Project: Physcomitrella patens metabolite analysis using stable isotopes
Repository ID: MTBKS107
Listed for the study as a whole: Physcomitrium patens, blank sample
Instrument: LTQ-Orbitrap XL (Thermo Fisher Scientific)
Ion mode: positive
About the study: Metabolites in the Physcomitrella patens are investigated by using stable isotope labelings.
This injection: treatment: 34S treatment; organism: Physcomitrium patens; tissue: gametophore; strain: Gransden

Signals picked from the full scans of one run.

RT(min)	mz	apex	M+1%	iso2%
54.74	361.274	1.4e5	25	-
54.74	1121.844	2.1e4	74	-
54.78	647.505	1.8e4	43	-
54.83	897.622	9.5e4	61	23
54.87	616.479	8.2e4	34	-
54.91	684.542	3.9e4	43	-
54.91	642.630	2.9e4	-	-
54.91	486.432	2.4e4	35	-
54.91	581.400	2.1e4	49	-
54.91	726.487	2.1e4	48	-
54.95	550.475	2.4e4	-	-
54.95	872.594	2.1e4	-	-
54.95	549.472	1.9e4	-	-
54.99	585.452	2.1e4	45	-
54.99	551.478	2.0e4	-	-
55.04	954.616	1.4e5	55	15
55.04	926.585	1.1e5	56	15
55.04	774.610	5.4e4	56	12
55.04	931.540	2.2e4	67	-
55.08	746.579	2.7e4	51	-
55.12	816.562	7.0e4	50	21
55.21	771.501	1.3e5	46	22
55.21	780.562	9.6e4	42	22
55.21	819.572	5.0e4	49	24
55.21	1124.681	2.6e4	34	-
55.21	788.479	2.1e4	36	-
55.24	749.520	4.6e4	-	-
55.24	833.588	2.7e4	44	-
55.28	1146.754	9.0e4	71	26
55.28	836.588	4.3e4	-	-
55.28	850.603	2.5e4	56	-
55.28	594.564	2.2e4	39	-
55.32	1030.792	6.3e4	64	33
55.41	787.475	4.5e4	-	-
55.41	1246.892	2.3e4	88	46
55.41	837.591	2.2e4	-	-
55.45	803.566	6.5e4	51	20
55.45	1035.673	3.3e4	70	44
55.45	965.620	2.9e4	59	35
55.45	1049.689	2.0e4	77	48
